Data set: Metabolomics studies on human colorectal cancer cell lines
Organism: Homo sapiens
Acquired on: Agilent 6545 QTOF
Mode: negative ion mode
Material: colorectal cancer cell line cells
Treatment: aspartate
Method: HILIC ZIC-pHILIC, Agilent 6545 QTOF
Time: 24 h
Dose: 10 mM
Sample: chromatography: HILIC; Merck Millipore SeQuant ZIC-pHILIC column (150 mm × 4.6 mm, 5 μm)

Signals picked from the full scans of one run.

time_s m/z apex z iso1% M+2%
946 450.052 3.7e3 - - -
946 71.061 3.7e3 - - -
946 307.059 3.3e3 - - -
946 817.141 3.0e3 - - -
946 701.103 2.9e3 - - -
947 115.053 1.1e4 - - -
947 71.051 8.5e3 - - -
947 372.051 7.1e3 - - -
947 325.183 7.0e3 - - -
947 136.876 4.2e3 - - -
947 425.057 4.0e3 - - -
947 425.994 3.7e3 - - -
947 332.858 2.8e3 - - -
947 371.052 2.5e3 - - -
947 98.967 2.5e3 - - -
947 502.033 9.9e3 - - -
947 434.098 8.3e3 - - -
947 342.024 6.8e3 1 34 -
947 526.038 4.2e3 - - -
947 191.017 3.9e3 - - -
947 716.101 3.3e3 - - -
947 343.054 2.9e3 - - -
947 753.081 2.9e3 - - -
947 717.100 2.8e3 - - -
947 268.009 2.7e3 - - -
948 136.862 9.1e3 - - -
948 134.047 7.3e3 - - -
948 450.028 7.3e3 - - -
948 348.082 5.4e3 - - -
948 330.918 4.5e3 - - -
948 134.061 4.1e3 - - -
948 426.077 3.2e3 - - -
948 526.113 2.9e3 - - -
949 406.020 9.6e3 1 23 -
949 190.031 9.1e3 - - -
949 338.971 3.2e3 - - -
949 634.072 3.2e3 1 50 -
949 1062.158 2.6e3 - - -
949 437.089 2.6e3 - - -
949 404.036 6.5e3 - - -
949 162.839 4.4e3 - - -
949 508.057 3.6e3 - - -
949 461.972 3.0e3 - - -
949 371.054 2.7e3 - - -
949 373.102 2.7e3 - - -
949 1005.009 2.7e3 - - -
949 314.904 2.6e3 - - -
950 164.035 6.2e3 - - -
950 180.989 4.8e3 - - -
950 773.055 3.9e3 - - -
950 390.018 3.6e3 - - -
950 312.927 2.4e3 - - -
951 78.960 1.1e4 - - -
951 78.969 6.9e3 - - -
951 277.049 4.6e3 - - -
951 737.080 2.5e3 - - -
951 542.137 2.5e3 - - -
951 118.900 4.2e3 - - -
951 375.140 3.8e3 - - -
951 211.001 3.6e3 - - -
951 430.972 3.0e3 - - -
951 726.102 2.7e3 - - -
952 258.940 4.7e3 - - -
952 252.883 4.0e3 - - -
952 534.152 3.9e3 - - -
952 213.106 2.5e3 - - -
953 154.037 4.8e3 - - -
953 434.123 4.1e3 - - -
953 213.087 4.1e3 - - -
953 285.068 2.7e3 - - -
953 138.018 2.6e3 - - -
953 368.040 1.1e4 - - -
953 168.043 8.3e3 - - -
953 436.109 4.5e3 - - -
953 444.994 3.0e3 - - -
953 517.066 2.8e3 - - -
953 224.061 2.6e3 - - -
954 267.037 4.3e3 - - -
954 447.018 3.2e3 - - -
954 377.177 2.9e3 - - -
955 383.197 7.9e3 - - -
955 363.021 4.3e3 - - -
955 255.821 4.0e3 - - -
955 154.052 2.8e3 - - -
955 363.043 2.6e3 - - -
955 350.866 6.3e3 - - -
955 269.034 3.8e3 - - -
955 1009.161 3.7e3 1 41 -
955 306.095 2.7e3 - - -
955 700.075 2.4e3 - - -
956 267.018 6.7e3 - - -
956 269.015 6.4e3 - - -
956 377.155 5.1e3 - - -
956 139.015 3.1e3 - - -
956 361.088 3.0e3 - - -
956 273.054 2.9e3 - - -
957 382.179 5.3e3 - - -
957 222.064 7.9e3 - - -
957 285.045 5.3e3 - - -
957 209.951 5.0e3 - - -
957 224.065 3.5e3 - - -
957 1031.141 3.1e3 1 70 -
957 684.108 2.7e3 - - -
958 290.068 8.3e3 - - -
958 698.076 4.9e3 1 40 -
958 288.995 4.0e3 - - -
958 218.070 3.2e3 - - -
959 477.729 3.3e3 - - -
959 219.046 9.9e3 - - -
959 418.098 5.7e3 - - -
959 168.058 4.5e3 - - -
959 576.028 4.2e3 - - -
960 123.902 4.2e3 - - -
960 222.082 4.1e3 - - -
960 268.009 2.6e3 - - -
961 219.064 4.9e3 - - -
961 720.058 4.3e3 - - -
961 329.116 3.6e3 - - -
962 86.024 2.8e3 - - -
963 326.033 6.8e3 - - -
963 282.063 4.6e3 - - -
963 307.112 4.4e3 1 28 -
963 444.995 3.5e3 - - -
963 307.135 2.6e3 - - -
963 541.080 4.6e3 - - -
963 212.930 3.3e3 - - -
963 196.903 2.8e3 - - -
964 220.045 7.0e3 - - -
964 202.017 4.3e3 - - -
964 233.942 4.1e3 - - -
964 142.050 2.8e3 - - -
964 186.088 2.7e3 - - -
965 562.061 3.8e3 - - -
965 364.909 2.8e3 - - -
965 507.559 2.6e3 - - -
965 684.081 7.6e3 - - -
965 170.045 7.1e3 - - -
965 287.910 6.1e3 - - -
965 724.073 5.3e3 - - -
965 170.062 3.3e3 - - -
966 288.927 8.2e3 - - -
966 562.034 6.6e3 1 27 -
966 252.034 2.9e3 - - -
966 746.055 2.9e3 - - -
967 326.029 5.6e3 - - -
967 364.888 3.8e3 - - -
967 433.067 2.5e3 - - -
967 268.900 3.5e3 - - -
967 189.038 3.4e3 - - -
968 234.922 6.2e3 - - -
968 181.087 4.3e3 - - -
968 366.885 2.6e3 - - -
969 166.069 2.6e3 - - -
970 95.992 5.7e3 - - -
970 394.998 4.2e3 - - -
970 234.940 3.2e3 - - -
971 233.924 8.0e3 - - -
971 234.925 5.6e3 - - -
971 115.921 4.2e3 - - -
972 165.055 5.7e3 - - -
972 310.901 5.7e3 - - -
972 1047.904 3.7e3 - - -
972 444.995 3.4e3 - - -
972 214.914 3.2e3 - - -
972 508.058 2.9e3 - - -
972 471.940 2.5e3 - - -
972 314.928 2.5e3 - - -
972 181.071 1.0e4 - - -
972 313.951 5.3e3 - - -
972 310.922 3.5e3 - - -
972 152.996 3.0e3 - - -
972 235.971 2.5e3 - - -
973 195.051 1.2e4 - - -
973 181.028 9.4e3 - - -
973 157.036 5.3e3 - - -
973 181.044 4.6e3 - - -
973 235.953 4.1e3 - - -
973 282.089 4.0e3 - - -
973 157.051 3.4e3 - - -
974 218.070 1.0e4 - - -
974 313.930 9.3e3 - - -
974 195.067 6.2e3 - - -
974 122.968 5.0e3 - - -
974 292.911 4.2e3 - - -
974 238.127 2.6e3 - - -
974 193.005 3.3e3 - - -
974 197.039 3.0e3 - - -
974 544.990 2.8e3 - - -
975 136.950 9.0e3 - - -
975 155.962 3.5e3 - - -
975 241.071 2.9e3 - - -
975 319.119 2.8e3 - - -
975 231.116 2.4e3 - - -
976 174.957 1.1e4 - - -
976 292.891 8.5e3 - - -
976 173.973 8.2e3 - - -
976 256.095 8.1e3 - - -
976 174.971 6.0e3 - - -
976 156.946 5.1e3 - - -
976 256.114 4.1e3 - - -
976 194.989 2.8e3 - - -
976 319.098 6.0e3 1 22 -
976 132.923 3.1e3 - - -
976 254.988 2.7e3 - - -
977 78.959 7.7e3 - - -
977 189.033 5.1e3 - - -
977 326.034 5.0e3 - - -
977 360.069 4.2e3 - - -
977 239.158 3.5e3 - - -
977 226.048 3.0e3 - - -
978 155.947 7.5e3 - - -
978 192.988 6.4e3 - - -
978 188.939 3.5e3 - - -
978 471.104 3.1e3 - - -
978 122.984 2.7e3 - - -
979 197.022 6.3e3 - - -
979 125.001 4.3e3 - - -
979 239.021 2.7e3 - - -
980 293.176 3.9e3 - - -
980 140.033 3.6e3 - - -
980 344.999 3.6e3 - - -
980 339.923 7.3e3 - - -
980 143.035 4.6e3 - - -
980 104.011 2.5e3 - - -
981 173.061 6.7e3 - - -
981 187.061 2.7e3 - - -
981 408.074 2.4e3 - - -
982 259.089 7.3e3 - - -
982 340.078 3.4e3 - - -
982 369.994 3.3e3 - - -
982 444.994 3.2e3 - - -
982 145.050 2.9e3 - - -
982 166.069 2.4e3 - - -
982 89.037 1.2e4 - - -
982 359.119 4.8e3 - - -
982 259.110 3.7e3 - - -
982 116.929 2.6e3 - - -
982 298.988 2.4e3 - - -
983 131.046 9.6e3 - - -
983 198.971 4.8e3 - - -
983 233.038 4.7e3 - - -
983 131.060 4.5e3 - - -
983 544.991 2.9e3 - - -
983 238.129 2.7e3 - - -
983 325.045 2.7e3 - - -
983 411.085 2.5e3 - - -
984 120.054 8.9e3 - - -
984 71.025 7.3e3 - - -
984 311.109 4.0e3 - - -
984 60.018 3.1e3 - - -
984 118.980 2.7e3 - - -
984 374.094 2.7e3 - - -
984 77.040 4.3e3 - - -
984 231.117 4.2e3 - - -
984 216.036 3.7e3 - - -
984 130.051 3.2e3 - - -
984 563.178 3.1e3 - - -
985 231.097 9.3e3 - - -
985 101.025 9.3e3 - - -
985 242.073 9.1e3 - - -
985 113.037 7.6e3 - - -
985 101.037 4.7e3 - - -
985 129.055 3.3e3 - - -
985 494.993 3.1e3 - - -
986 350.040 1.0e4 - - -
986 218.067 1.0e4 - - -
986 350.060 6.2e3 - - -
986 372.020 4.0e3 - - -
986 326.052 3.7e3 - - -
986 472.157 3.7e3 - - -
986 585.159 3.2e3 - - -
986 311.188 2.9e3 - - -
986 236.077 2.8e3 - - -
986 325.538 2.8e3 - - -
986 352.097 1.0e4 - - -
986 237.142 8.3e3 - - -
986 458.202 6.3e3 1 32 -
987 360.009 4.9e3 - - -
987 417.210 4.0e3 - - -
987 223.170 3.7e3 - - -
987 238.126 3.0e3 - - -
987 190.060 2.8e3 - - -
987 372.097 2.4e3 - - -
988 417.186 7.3e3 1 28 -
988 282.034 5.5e3 - - -
988 463.091 4.3e3 - - -
988 701.086 3.9e3 - - -
988 259.057 3.4e3 - - -
988 438.982 3.0e3 - - -
988 231.002 2.9e3 - - -
988 491.080 2.6e3 - - -
988 326.033 6.7e3 - - -
988 483.733 3.7e3 - - -
988 79.958 3.0e3 - - -
988 360.032 2.9e3 - - -
988 170.062 2.8e3 - - -
988 372.044 2.6e3 - - -
989 242.099 3.1e3 - - -
989 167.044 2.9e3 - - -
989 517.062 2.8e3 - - -
989 77.051 2.5e3 - - -
990 161.060 9.8e3 - - -
990 189.076 5.7e3 - - -
990 302.098 5.0e3 - - -
990 342.025 4.1e3 - - -
990 330.058 3.4e3 - - -
990 1030.148 3.4e3 - - -
990 445.081 3.1e3 - - -
990 695.078 2.8e3 - - -
990 361.027 9.5e3 - - -
990 547.167 7.2e3 - - -
990 208.027 3.8e3 - - -
990 362.008 3.8e3 - - -
990 673.095 3.1e3 - - -
990 181.062 2.7e3 - - -
991 368.130 1.0e4 - - -
991 283.048 8.6e3 - - -
991 95.952 2.8e3 - - -
991 302.119 2.5e3 - - -
991 181.006 2.4e3 - - -
992 144.065 6.9e3 - - -
992 252.032 3.3e3 - - -
992 410.048 2.9e3 - - -
992 242.961 2.8e3 - - -
992 325.204 2.5e3 - - -
992 964.203 9.5e3 1 48 -
992 305.101 6.8e3 - - -
992 144.046 4.3e3 - - -
992 144.081 3.2e3 - - -
992 561.875 3.1e3 - - -
993 231.081 9.0e3 - - -
993 199.072 4.1e3 - - -
993 309.038 3.4e3 - - -
993 617.098 2.5e3 - - -
994 153.067 5.5e3 - - -
994 205.052 4.7e3 - - -
994 185.057 4.1e3 - - -
994 167.046 3.6e3 - - -
994 651.114 3.5e3 - - -
994 141.081 3.1e3 - - -
994 171.077 3.1e3 - - -
994 199.090 2.6e3 - - -
995 435.104 7.7e3 - - -
995 252.014 6.9e3 - - -
995 986.185 5.9e3 1 47 -
995 344.037 5.6e3 - - -
995 488.025 3.8e3 - - -
995 1008.166 3.8e3 - - -
995 181.061 3.7e3 - - -
995 274.093 2.9e3 - - -
995 116.035 2.6e3 - - -
995 603.984 2.5e3 - - -
995 160.007 1.0e4 - - -
995 210.088 9.2e3 - - -
995 260.107 6.2e3 - - -
995 942.221 5.7e3 1 52 29
995 155.097 4.0e3 - - -
995 255.081 3.2e3 - - -
995 288.995 2.6e3 - - -
996 155.083 6.4e3 - - -
996 160.023 6.3e3 - - -
996 494.125 5.7e3 1 29 -
996 210.106 4.7e3 - - -
996 87.057 4.5e3 - - -
996 184.109 4.3e3 - - -
996 198.104 2.8e3 - - -
996 481.108 2.6e3 - - -
996 313.034 2.4e3 - - -
997 254.097 8.0e3 - - -
997 152.535 3.9e3 - - -
997 99.069 3.5e3 - - -
997 252.033 3.3e3 - - -
997 328.905 3.0e3 - - -
997 226.082 2.8e3 - - -
997 99.057 7.9e3 - - -
997 329.060 7.4e3 - - -
997 145.076 3.9e3 - - -
997 322.089 3.4e3 - - -
997 302.044 3.2e3 - - -
997 611.141 3.1e3 - - -
998 288.084 1.0e4 - - -
998 321.107 7.3e3 - - -
998 141.067 5.4e3 - - -
998 295.023 3.6e3 - - -
998 243.081 3.1e3 - - -
998 153.082 2.9e3 - - -
998 529.045 2.9e3 - - -
998 184.125 2.5e3 - - -
999 228.116 7.9e3 - - -
999 198.088 5.6e3 - - -
999 659.151 2.8e3 - - -
999 185.074 2.4e3 - - -
999 216.098 4.8e3 - - -
999 242.098 3.3e3 - - -
999 366.041 3.0e3 - - -
1000 127.051 5.4e3 - - -
1000 86.025 3.8e3 - - -
1000 112.040 3.8e3 - - -
1000 416.111 3.4e3 - - -
1000 262.106 3.3e3 - - -
